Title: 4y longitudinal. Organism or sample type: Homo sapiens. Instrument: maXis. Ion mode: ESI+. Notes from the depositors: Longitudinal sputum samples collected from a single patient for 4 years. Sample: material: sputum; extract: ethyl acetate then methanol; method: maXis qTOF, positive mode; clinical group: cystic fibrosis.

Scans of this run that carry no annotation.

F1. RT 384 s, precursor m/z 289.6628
m/z интенсивность
104.1071 371
112.9909 463
124.9985 223
136.9305 283
154.9395 248
166.0645 283
184.0756 1000
210.9688 379
237.9953 360
240.1013 651
252.9715 191
256.0031 357
260.1231 346
274.0118 283

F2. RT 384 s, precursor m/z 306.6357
m/z интенсивность
104.1088 706
105.0725 400
136.9321 1000
158.0389 413
167.0487 431
184.0743 938
192.9553 525
228.9801 719
240.0325 438
240.1015 756
241.0270 413
296.0587 475
303.0562 469
304.7632 562

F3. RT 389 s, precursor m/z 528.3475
m/z интенсивность
124.9997 198
146.9811 211
163.0179 219
181.0298 234
387.2933 223
389.3107 149
473.2665 207
485.2656 628
486.2659 304
487.2705 273
491.0778 155
493.3164 184
526.3386 287
528.3463 1000

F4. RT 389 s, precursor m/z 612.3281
m/z интенсивность
104.1090 1000
206.0536 256
294.8871 256
371.1999 379
485.2644 749
487.2647 296
508.2895 286
509.2604 286
522.2896 271
522.5170 315
544.3395 833
545.3370 463
546.3363 301
549.2079 276

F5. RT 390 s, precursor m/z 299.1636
m/z интенсивность
104.1081 354
112.9918 1000
118.9198 398
136.9318 563
154.9433 674
166.0607 458
178.9038 354
184.0775 492
186.9190 398
194.9111 530
212.9196 520
242.9326 442
258.0438 414
270.9247 376

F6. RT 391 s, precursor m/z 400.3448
m/z интенсивность
109.1053 635
125.0994 500
144.1036 1000
145.1072 508
165.1348 563
169.0994 635
239.2359 825
291.9144 603
330.2196 611
343.0247 571
343.8730 524
356.3738 619
361.8688 516
400.3433 659

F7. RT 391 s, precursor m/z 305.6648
m/z интенсивность
104.1083 628
112.9888 962
143.0861 590
181.0240 867
184.0747 1000
193.9606 581
223.8755 647
224.8907 686
233.8710 590
240.1026 857
265.9294 600
267.9290 647
280.9413 590
296.0545 1000

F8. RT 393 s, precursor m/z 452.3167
m/z интенсивность
105.1092 235
237.9672 300
238.9445 288
242.1763 263
262.0716 247
280.3005 1000
298.3077 230
323.2193 251
352.8754 375
372.8813 247
379.0400 255
388.8946 280
391.0168 230
447.2871 251

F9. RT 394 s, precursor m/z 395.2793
m/z интенсивность
119.0854 611
125.0327 621
136.1168 565
210.9706 556
212.9380 574
212.9961 611
261.1606 583
262.1650 565
282.9028 583
302.8484 629
334.8505 629
365.8701 593
374.8977 629
395.2798 1000

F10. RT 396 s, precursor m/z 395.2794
m/z интенсивность
124.9793 312
135.0826 298
260.1485 252
260.9162 243
266.9364 243
285.1735 316
317.9030 280
325.3876 344
330.8854 275
334.8905 243
356.8962 326
370.8740 239
370.9392 234
395.2816 1000

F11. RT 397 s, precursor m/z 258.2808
m/z интенсивность
163.0088 205
182.9137 219
196.9098 188
198.9182 609
200.0022 185
200.9224 497
209.0268 188
218.9372 579
219.9355 188
224.9399 250
234.9405 343
235.9391 226
236.9496 1000
252.9559 356

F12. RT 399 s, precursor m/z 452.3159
m/z интенсивность
280.3063 1000
281.3056 648
283.1874 457
298.3121 549
302.8519 346
335.1054 340
337.8581 395
351.9244 352
355.2251 389
370.8838 358
401.1844 346
410.2922 438
423.1813 376
425.1751 370

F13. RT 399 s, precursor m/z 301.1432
m/z интенсивность
108.9947 248
121.1007 240
136.9322 1000
154.9418 427
172.9535 260
176.9844 260
196.9154 244
212.9199 256
216.9235 342
216.9704 256
236.9275 415
239.9422 256
253.9298 350
279.9247 276

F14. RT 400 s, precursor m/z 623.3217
m/z интенсивность
203.0563 310
267.2617 304
283.0214 1000
286.0345 299
303.2953 294
341.3107 516
342.3100 440
375.0712 397
443.2575 777
444.2533 446
445.2816 299
452.8307 315
561.0855 294
623.3175 391

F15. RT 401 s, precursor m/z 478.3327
m/z интенсивность
109.1040 35
125.0008 141
163.0171 306
164.0200 30
166.0641 65
181.0262 88
184.0755 45
221.2301 31
239.2386 53
296.2591 25
340.1409 25
419.2562 241
420.2610 60
478.3337 1000

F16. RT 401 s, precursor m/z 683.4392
m/z интенсивность
184.0756 98
386.3438 59
458.8261 52
486.7608 66
515.3674 58
520.2040 43
579.7460 65
601.7349 45
606.7346 55
633.7808 48
639.2875 44
640.4116 45
642.1100 41
683.4373 1000

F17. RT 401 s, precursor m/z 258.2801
m/z интенсивность
136.9354 301
142.9865 234
166.9248 242
174.9700 227
182.9137 227
198.9214 242
199.9206 270
200.9262 668
214.9582 254
216.9330 570
218.9454 270
231.9484 266
236.9479 1000
254.9623 223

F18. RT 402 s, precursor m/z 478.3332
m/z интенсивность
125.0023 134
141.1666 47
163.0169 247
164.0185 115
181.0273 144
184.0738 59
313.1994 47
364.8697 52
381.3606 57
404.1915 60
417.2755 57
419.2576 230
420.2624 182
478.3324 1000

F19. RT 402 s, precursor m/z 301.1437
m/z интенсивность
118.9210 202
134.9445 205
136.9320 1000
154.9432 257
176.8996 190
180.9540 199
192.9558 292
198.9144 190
212.9186 196
212.9728 211
218.9155 251
228.9834 190
244.9154 281
280.1379 184

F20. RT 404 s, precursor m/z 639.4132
m/z интенсивность
135.0000 120
233.1168 124
338.2789 110
433.2274 124
446.2060 120
447.8681 105
489.3813 94
491.1969 129
516.0137 90
521.5621 105
539.1891 97
558.7685 169
593.3332 99
639.4089 1000

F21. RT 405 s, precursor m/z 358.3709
m/z интенсивность
104.0732 23
106.0861 112
107.0874 28
246.8818 29
260.9227 23
277.8641 24
296.3287 36
299.8979 32
302.8865 23
314.3481 37
340.3603 289
341.3605 72
342.3698 35
358.3708 1000

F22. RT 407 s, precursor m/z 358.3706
m/z интенсивность
102.0915 102
104.0631 101
106.0872 217
184.0702 91
261.8751 98
272.0757 96
276.0722 93
288.8994 105
290.9088 91
297.9091 109
299.9082 91
332.4040 93
340.3620 134
358.3722 1000

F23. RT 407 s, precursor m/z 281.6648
m/z интенсивность
114.0321 510
136.9327 1000
148.9975 455
150.0366 586
154.9436 717
163.0609 572
230.8887 469
240.1030 807
242.9016 524
245.0938 497
253.9190 462
261.9460 607
269.9199 531
275.0613 462

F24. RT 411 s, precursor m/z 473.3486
m/z интенсивность
301.1502 42
310.9053 41
313.8353 42
336.9916 38
369.1475 37
378.1648 39
385.1945 54
403.9755 56
405.1699 65
416.8528 37
466.3597 37
467.1809 41
469.2696 49
473.3485 1000

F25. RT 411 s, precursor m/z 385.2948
m/z интенсивность
116.9300 75
118.9204 69
157.1021 70
243.0784 66
269.1064 70
270.3157 62
277.1480 66
278.1129 90
313.0918 75
314.8904 75
334.8760 65
338.4107 61
340.2364 64
385.2955 1000

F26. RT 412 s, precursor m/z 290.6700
m/z интенсивность
112.9916 1000
188.9215 620
202.9344 663
211.1296 957
224.9399 707
242.9295 717
242.9636 641
244.9344 598
248.9437 609
250.9101 685
255.0007 674
269.9232 707
279.9947 663
280.9479 641

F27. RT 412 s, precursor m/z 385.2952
m/z интенсивность
156.9700 85
207.9463 74
240.9020 65
266.9917 69
268.0626 68
278.8636 70
288.9027 88
291.1295 83
312.9087 67
338.8391 91
341.2393 72
345.2213 64
349.8405 64
385.2964 1000

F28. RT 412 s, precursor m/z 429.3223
m/z интенсивность
156.1358 133
157.0897 170
174.1489 113
247.9914 135
270.3202 125
292.9099 117
299.9013 125
310.9228 135
330.3896 151
336.8784 119
356.9376 125
381.2518 121
411.1472 133
429.3187 1000

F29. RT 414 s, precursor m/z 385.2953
m/z интенсивность
155.0311 381
189.9652 374
195.9168 374
263.8951 387
267.1621 594
277.8840 432
285.1786 587
298.8648 381
300.9293 426
303.1863 594
308.0379 452
321.2026 387
326.8864 562
385.2919 1000

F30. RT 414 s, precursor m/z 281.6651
m/z интенсивность
97.9925 831
104.1062 766
124.9392 779
124.9990 909
165.0530 1000
169.0503 922
176.9632 766
177.1711 896
192.9585 805
209.0958 870
213.9556 766
230.1001 922
250.1761 1000
267.9486 779

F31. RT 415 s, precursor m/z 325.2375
m/z интенсивность
105.1154 587
137.0076 619
140.9255 524
146.0990 508
164.0216 635
167.0508 500
198.9144 1000
224.8951 460
242.9171 452
251.9105 452
262.9314 825
290.8918 500
299.9055 476
320.3846 460

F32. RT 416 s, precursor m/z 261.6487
m/z интенсивность
180.8951 406
185.9040 476
188.9407 392
196.9070 378
199.9515 385
200.9349 476
220.9372 434
222.1903 413
231.9454 503
236.9184 392
236.9488 1000
254.9632 853
255.1332 378
259.9650 385

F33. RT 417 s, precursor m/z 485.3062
m/z интенсивность
176.9893 82
262.9293 76
290.9292 59
325.1615 56
420.1810 74
427.2599 114
427.3138 60
428.8600 75
429.4949 59
445.2720 1000
446.2733 195
461.2806 56
475.2423 60
483.1513 78

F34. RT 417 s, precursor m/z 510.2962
m/z интенсивность
115.0758 165
136.1145 165
154.9394 237
167.9831 1000
313.2080 225
366.8720 165
368.3412 158
372.2704 260
395.2034 209
403.3238 174
409.8086 177
413.2726 209
449.2452 570
510.2937 443

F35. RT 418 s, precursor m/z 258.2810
m/z интенсивность
101.9481 337
134.9398 265
155.9187 326
158.9340 387
172.9017 332
198.9191 575
199.9290 304
200.9454 591
216.9252 619
219.9342 343
231.9241 376
234.9405 508
236.9514 1000
238.9352 414

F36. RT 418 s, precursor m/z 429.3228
m/z интенсивность
124.9985 71
219.9532 73
309.2721 69
311.2946 420
312.2945 94
313.3067 73
315.8977 69
339.2146 67
340.2217 67
350.1905 69
350.8574 75
362.7098 71
367.3067 67
429.3221 1000

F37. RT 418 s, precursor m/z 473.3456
m/z интенсивность
145.0448 241
295.3281 212
300.9948 309
330.8963 212
337.3717 259
359.2424 227
373.8773 219
374.8785 212
393.7922 245
403.0121 259
409.3816 205
414.8682 201
416.7553 230
473.3521 1000

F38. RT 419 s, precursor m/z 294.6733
m/z интенсивность
104.1082 1000
112.9895 716
116.0235 314
125.0019 362
136.9295 435
158.0380 277
184.0751 343
186.9190 306
192.9659 351
201.0167 277
210.9660 402
232.9294 406
260.9200 539
261.9073 421

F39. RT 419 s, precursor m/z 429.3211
m/z интенсивность
150.1073 68
180.9567 71
184.0783 68
308.2335 70
311.2935 1000
312.3009 167
312.9177 67
313.3117 73
316.8924 85
339.2276 89
362.8538 84
395.3459 82
405.8698 83
429.3234 421

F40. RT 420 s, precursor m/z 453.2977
m/z интенсивность
311.1966 335
335.9001 463
348.8621 372
351.8348 366
359.8575 372
368.9219 354
370.8920 622
372.9081 421
374.8654 335
388.8887 561
404.3116 402
418.9970 366
429.3794 457
453.2957 1000

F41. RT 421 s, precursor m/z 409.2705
m/z интенсивность
144.0805 167
162.0573 167
236.8938 162
264.2638 227
284.8745 188
334.8614 204
340.2364 165
345.7540 191
346.2205 180
351.8764 204
370.8883 234
388.9024 191
389.2282 198
409.2694 1000

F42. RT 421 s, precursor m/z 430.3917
m/z интенсивность
108.0493 174
241.9657 171
276.8910 249
295.1909 186
311.2953 1000
312.2929 210
312.9176 275
319.2009 168
344.9699 171
350.0117 219
370.8574 201
372.8889 183
387.2401 171
428.2667 198

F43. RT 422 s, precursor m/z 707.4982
m/z интенсивность
179.1488 37
184.0754 199
186.0773 69
294.9622 57
383.2479 36
409.7240 53
528.7956 49
556.1371 53
563.5349 45
573.0615 58
596.7510 45
622.8111 48
626.7509 34
707.4950 1000

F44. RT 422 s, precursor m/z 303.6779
m/z интенсивность
105.1276 410
154.9468 463
154.9815 388
162.0193 366
190.9209 418
196.9154 396
233.0135 373
233.9045 433
252.9350 381
255.1554 373
256.9165 388
261.0738 1000
263.2037 403
269.9232 381

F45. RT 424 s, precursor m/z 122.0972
m/z интенсивность
106.0643 1000
107.0730 333
122.0992 525

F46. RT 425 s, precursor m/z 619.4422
m/z интенсивность
156.9450 19
243.1250 23
278.9101 19
321.8468 18
377.6928 27
415.4197 21
420.8240 17
424.7525 16
483.9985 24
484.8395 22
493.2722 25
500.3253 21
574.7636 20
619.4440 1000

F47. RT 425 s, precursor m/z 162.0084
m/z интенсивность
97.9906 398
106.9619 398
118.0647 338
118.9421 346
119.0594 496
131.0565 414
134.0973 1000
135.1033 797
141.9575 301
146.0839 669
148.1121 331
149.1167 451
152.9541 564
159.0940 428

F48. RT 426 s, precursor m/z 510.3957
m/z интенсивность
104.1074 1000
125.0012 295
126.0071 103
155.0137 86
181.0251 141
184.0737 592
240.1002 125
270.8919 98
290.9020 97
396.8589 89
419.8570 83
451.0959 83
508.3779 175
510.3997 551

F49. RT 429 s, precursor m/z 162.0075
m/z интенсивность
97.9584 458
103.0626 585
115.9678 576
118.0647 491
122.0970 491
129.0479 483
133.9798 576
134.0992 1000
135.1017 483
138.9503 432
142.9861 602
145.0747 466
146.0854 763
158.9660 458

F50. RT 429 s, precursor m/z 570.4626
m/z интенсивность
133.0902 1000
175.0990 320
177.1139 407
195.1293 424
209.1217 407
226.9652 378
298.9026 419
327.2116 494
381.8544 337
461.8108 326
476.8185 355
478.0666 384
483.2370 390
503.8080 378

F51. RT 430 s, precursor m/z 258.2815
m/z интенсивность
84.9600 426
146.9156 378
148.1097 372
200.9248 926
216.9322 378
218.9344 1000
231.9302 419
232.1485 372
233.9623 399
234.9397 500
236.9473 959
237.9395 581
252.9485 378
254.9606 466

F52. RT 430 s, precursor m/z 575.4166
m/z интенсивность
104.1088 58
105.1133 34
165.0939 34
184.0722 114
220.9401 31
249.1604 41
304.9151 33
393.8673 31
452.7798 31
469.2480 31
492.7742 29
531.1368 32
558.4204 31
575.4164 1000

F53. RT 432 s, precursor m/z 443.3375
m/z интенсивность
107.9645 27
111.1181 25
123.1129 26
195.1154 30
228.9845 29
261.1280 29
318.8475 25
325.8796 33
336.3781 35
353.0079 34
368.2036 31
412.2335 30
441.5309 25
443.3370 1000

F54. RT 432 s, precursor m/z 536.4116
m/z интенсивность
98.9860 278
104.1070 1000
126.0004 244
146.9807 269
180.1064 239
181.0210 244
184.0756 620
186.9272 235
382.8428 269
445.2060 265
452.8180 239
533.4040 697
534.3999 423
536.4125 688

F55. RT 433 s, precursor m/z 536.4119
m/z интенсивность
104.1065 1000
125.0006 211
153.0008 218
184.0734 316
224.9846 233
253.0901 251
277.0916 240
286.3106 215
313.2644 229
330.8818 222
401.2752 218
450.8297 258
457.9696 207
497.3042 498

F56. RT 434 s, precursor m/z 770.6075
m/z интенсивность
132.9865 84
146.0004 76
164.0089 72
184.0756 1000
185.0786 82
342.3100 75
425.2079 88
546.0317 103
654.0974 79
679.7325 80
709.5161 109
710.5182 123
768.5968 173
770.6143 121

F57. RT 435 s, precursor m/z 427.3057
m/z интенсивность
104.1057 1000
149.0923 500
216.9822 556
222.0182 519
260.9227 556
272.8707 500
313.2186 657
324.3259 639
352.8755 583
354.3404 565
358.3716 509
367.3754 556
387.0091 528
416.3085 602

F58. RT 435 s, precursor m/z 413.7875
m/z интенсивность
168.9364 547
274.1609 692
313.2126 607
314.2091 897
321.2136 684
329.8870 539
334.8694 624
352.1708 564
371.2651 1000
372.2808 897
372.7719 632
381.2946 521
388.8947 607
411.2966 547

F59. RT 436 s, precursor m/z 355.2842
m/z интенсивность
113.0756 188
140.9610 178
152.9541 164
180.9594 191
213.8858 208
217.0848 211
258.8821 154
276.8971 413
277.8972 232
288.8994 242
290.8952 158
313.8706 191
331.0013 181
355.2876 1000

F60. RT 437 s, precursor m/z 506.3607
m/z интенсивность
179.0742 941
210.9793 639
224.1049 767
240.1026 674
242.9264 756
275.1603 651
296.6840 837
324.1467 686
334.8625 1000
351.8759 698
370.9032 849
404.8240 709
442.8366 721
469.2739 744
